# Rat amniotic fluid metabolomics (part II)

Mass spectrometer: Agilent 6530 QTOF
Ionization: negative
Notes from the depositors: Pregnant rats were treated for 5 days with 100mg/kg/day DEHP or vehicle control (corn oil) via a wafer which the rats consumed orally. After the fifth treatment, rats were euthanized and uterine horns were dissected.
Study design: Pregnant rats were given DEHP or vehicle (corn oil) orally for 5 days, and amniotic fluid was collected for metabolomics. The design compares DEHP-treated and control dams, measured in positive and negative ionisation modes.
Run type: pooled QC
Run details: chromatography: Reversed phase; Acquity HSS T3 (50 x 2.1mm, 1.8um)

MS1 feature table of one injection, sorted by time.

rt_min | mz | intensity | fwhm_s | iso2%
24.88 | 845.594 | 1.3e3 | 5 | -
24.88 | 767.582 | 1.1e3 | 2 | -
24.88 | 344.092 | 9.6e2 | 10 | -
24.89 | 192.928 | 3.9e3 | 31 | -
24.89 | 790.541 | 3.1e3 | 4 | 24
24.89 | 203.972 | 2.9e3 | 32 | -
24.89 | 171.138 | 2.4e3 | 50 | -
24.89 | 827.627 | 1.6e3 | 5 | -
24.89 | 226.976 | 1.0e3 | 19 | -
24.90 | 877.645 | 1.6e3 | 4 | -
24.90 | 142.927 | 1.3e3 | 17 | -
24.90 | 393.373 | 9.4e2 | 5 | -
24.90 | 838.597 | 4.8e3 | 5 | 26
24.90 | 906.585 | 1.3e3 | 5 | -
24.90 | 868.571 | 1.2e3 | 5 | 60
24.90 | 140.898 | 1.0e3 | 9 | -
24.91 | 748.529 | 3.1e3 | 5 | -
24.91 | 946.584 | 2.0e3 | 5 | 36
24.91 | 191.861 | 1.8e3 | 10 | -
24.91 | 184.898 | 1.7e3 | 17 | -
24.91 | 828.582 | 1.2e3 | 3 | -
24.91 | 376.925 | 1.1e3 | 32 | -
24.91 | 127.871 | 1.0e3 | 56 | -
24.93 | 134.864 | 2.5e3 | 4 | -
24.93 | 352.918 | 2.0e3 | 10 | -
24.93 | 232.918 | 1.1e3 | 6 | -
24.93 | 327.183 | 9.8e2 | 6 | -
24.94 | 381.261 | 1.2e3 | 26 | -
24.94 | 346.904 | 1.1e3 | 10 | -
24.94 | 508.878 | 1.0e3 | 7 | -
24.95 | 742.539 | 2.7e3 | 10 | 15
24.95 | 130.878 | 1.6e3 | 10 | -
24.95 | 378.918 | 1.4e3 | 12 | -
24.95 | 393.157 | 1.1e3 | 8 | -
24.95 | 495.313 | 1.0e3 | 5 | -
24.95 | 149.918 | 9.7e2 | 10 | -
24.97 | 964.487 | 1.1e3 | 5 | -
24.98 | 834.526 | 3.9e3 | 4 | 15
24.98 | 896.494 | 1.4e3 | 4 | -
24.99 | 902.516 | 1.4e3 | 6 | -
25.00 | 912.551 | 3.3e3 | 5 | -
25.00 | 231.931 | 2.8e3 | 29 | -
25.00 | 940.538 | 2.2e3 | 8 | 30
25.00 | 232.922 | 1.0e3 | 3 | -
25.01 | 173.958 | 5.2e3 | 32 | -
25.01 | 990.566 | 4.0e3 | 6 | 22
25.01 | 218.954 | 2.9e3 | 28 | -
25.01 | 348.948 | 1.1e3 | 3 | -
25.01 | 762.562 | 1.0e3 | 6 | -
25.02 | 913.554 | 1.8e3 | 5 | 49
25.02 | 980.537 | 1.4e3 | 6 | 74
25.02 | 974.521 | 1.2e3 | 7 | 56
25.02 | 581.524 | 1.0e3 | 5 | -
25.03 | 159.947 | 2.8e3 | 22 | -
25.03 | 571.499 | 1.9e3 | 4 | 45
25.03 | 221.902 | 1.2e3 | 26 | -
25.04 | 667.472 | 1.1e3 | 5 | -
25.05 | 790.598 | 4.9e3 | 5 | 50
25.05 | 134.865 | 2.6e3 | 5 | -
25.05 | 886.568 | 1.8e3 | 4 | -
25.05 | 159.977 | 1.4e3 | 5 | -
25.06 | 888.554 | 2.1e3 | 6 | 50
25.07 | 696.488 | 4.1e3 | 4 | 17
25.07 | 960.549 | 3.3e3 | 6 | 21
25.07 | 966.565 | 2.8e3 | 6 | -
25.07 | 148.932 | 1.8e3 | 9 | -
25.07 | 774.543 | 1.3e3 | 6 | -
25.07 | 956.536 | 1.2e3 | 7 | -
25.08 | 916.541 | 1.2e3 | 7 | 31
25.08 | 344.094 | 9.6e2 | 9 | -
25.10 | 853.645 | 1.8e3 | 9 | -
25.10 | 209.921 | 1.2e3 | 15 | -
25.11 | 193.942 | 1.4e3 | 30 | -
25.11 | 381.374 | 1.4e3 | 5 | -
25.11 | 393.149 | 1.2e3 | 7 | -
25.11 | 327.186 | 1.0e3 | 23 | -
25.11 | 233.860 | 9.5e2 | 51 | -
25.12 | 203.886 | 2.4e3 | 75 | -
25.12 | 880.604 | 1.7e3 | 7 | -
25.12 | 184.898 | 1.6e3 | 10 | -
25.12 | 179.842 | 1.1e3 | 13 | -
25.14 | 378.918 | 1.6e3 | 72 | -
25.15 | 271.836 | 9.9e2 | 20 | -
25.16 | 130.878 | 1.6e3 | 96 | -
25.16 | 699.477 | 1.5e3 | 4 | -
25.16 | 768.522 | 1.5e3 | 6 | -
25.16 | 148.935 | 1.2e3 | 3 | -
25.17 | 764.582 | 4.4e3 | 6 | -
25.17 | 369.239 | 1.2e3 | 32 | -
25.17 | 199.806 | 9.5e2 | 5 | -
25.19 | 209.834 | 1.8e3 | 16 | -
25.19 | 174.869 | 1.4e3 | 19 | -
25.19 | 226.975 | 1.1e3 | 5 | -
25.20 | 533.292 | 1.5e3 | 52 | -
25.20 | 189.918 | 1.0e3 | 9 | -
25.21 | 162.932 | 1.1e3 | 37 | -
25.21 | 508.876 | 9.4e2 | 52 | -
25.23 | 102.933 | 3.8e3 | 7 | -
25.23 | 102.953 | 2.7e3 | 7 | -
25.23 | 284.878 | 1.0e3 | 3 | -
